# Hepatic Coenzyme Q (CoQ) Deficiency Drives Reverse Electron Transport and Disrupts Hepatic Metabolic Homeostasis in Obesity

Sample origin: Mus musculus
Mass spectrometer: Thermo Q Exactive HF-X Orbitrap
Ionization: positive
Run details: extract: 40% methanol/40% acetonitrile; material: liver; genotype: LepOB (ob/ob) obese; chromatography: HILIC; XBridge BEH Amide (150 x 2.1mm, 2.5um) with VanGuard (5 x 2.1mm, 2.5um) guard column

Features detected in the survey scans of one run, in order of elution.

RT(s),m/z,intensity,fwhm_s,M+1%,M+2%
408,133.076,1.8e4,18,-,-
408,138.092,1.7e4,12,-,-
408,421.001,1.5e4,13,-,-
410,197.090,1.7e5,8,-,-
410,219.048,1.3e5,8,-,-
410,384.120,5.5e4,8,-,-
410,276.039,5.2e4,10,-,-
410,213.064,5.2e4,8,-,-
410,346.994,4.4e4,15,-,-
410,375.099,4.0e4,21,-,-
410,296.987,3.8e4,10,-,-
410,459.070,3.6e4,9,-,-
410,179.118,3.4e4,527,-,-
410,303.004,3.1e4,10,-,-
410,338.998,2.5e4,22,-,-
410,184.091,2.2e4,18,-,-
410,362.959,2.2e4,14,-,-
410,258.029,2.2e4,5,-,-
410,287.092,1.8e4,20,-,-
410,252.123,1.7e4,33,-,-
410,168.063,1.7e4,16,-,-
411,115.095,1.7e5,104,-,-
411,245.107,1.6e5,16,11,-
411,430.162,1.0e5,8,-,-
411,288.088,7.2e4,16,-,-
411,281.049,6.2e4,8,-,-
411,157.061,6.0e4,12,-,-
411,386.124,6.0e4,11,-,-
411,332.039,5.6e4,13,-,-
411,413.267,5.6e4,32,-,-
411,97.029,4.8e4,7,-,-
411,180.087,4.3e4,7,-,-
411,441.092,4.1e4,7,-,-
411,307.103,4.0e4,7,-,-
411,583.146,4.0e4,7,-,-
411,362.138,3.5e4,6,-,-
411,173.092,3.4e4,10,-,-
411,263.056,3.2e4,8,-,-
411,189.074,3.2e4,29,-,-
411,284.134,3.0e4,12,-,-
411,261.077,2.9e4,14,-,-
411,224.095,2.8e4,13,-,-
411,155.070,2.6e4,33,-,-
411,315.087,2.5e4,18,-,-
411,267.089,2.5e4,23,-,-
411,501.199,2.4e4,12,-,-
411,354.021,2.2e4,12,-,-
411,334.137,2.1e4,17,-,-
411,141.066,2.0e4,15,-,-
411,168.033,1.9e4,10,-,-
411,118.066,1.8e4,37,-,-
411,336.153,1.8e4,10,-,-
411,276.196,1.7e4,29,-,-
411,295.034,1.6e4,17,-,-
411,277.072,1.6e4,14,-,-
411,278.986,1.6e4,9,-,-
411,190.108,1.6e4,9,-,-
412,343.124,1.6e5,7,-,-
412,310.057,1.3e5,7,-,-
412,387.088,1.2e5,8,-,-
412,152.100,1.1e5,686,-,-
412,126.022,1.1e5,15,-,-
412,270.064,9.7e4,7,-,-
412,127.039,8.1e4,7,-,-
412,289.092,8.0e4,7,-,-
412,134.081,6.1e4,16,-,-
412,393.298,6.0e4,36,29,-
412,265.116,6.0e4,46,-,-
412,145.050,5.6e4,7,-,-
412,163.060,5.5e4,7,-,-
412,174.088,4.7e4,10,-,-
412,259.082,3.8e4,6,-,-
412,85.029,3.7e4,6,-,-
412,289.072,3.6e4,18,-,-
412,198.097,3.2e4,7,-,-
412,243.134,3.1e4,13,-,-
412,197.165,3.1e4,324,-,-
412,409.069,3.1e4,6,-,-
412,128.071,3.0e4,22,-,-
412,282.100,2.9e4,7,-,-
412,337.143,2.8e4,13,-,-
412,471.070,2.8e4,8,-,-
412,314.147,2.4e4,50,-,-
412,330.098,2.3e4,11,-,-
412,130.967,2.3e4,37,-,-
412,447.109,2.2e4,7,-,-
412,205.119,2.1e4,16,-,-
412,402.098,2.1e4,34,-,-
412,457.162,2.0e4,15,-,-
412,263.038,2.0e4,14,-,-
412,303.087,1.9e4,16,-,-
412,329.005,1.7e4,30,-,-
412,520.333,1.7e4,25,-,-
412,188.092,1.6e4,11,-,-
412,304.062,1.5e4,23,-,-
414,194.118,1.8e5,49,-,-
414,192.102,5.5e4,853,-,-
414,257.100,3.1e4,39,-,-
414,251.186,2.2e4,49,-,-
414,259.061,1.7e4,11,-,-
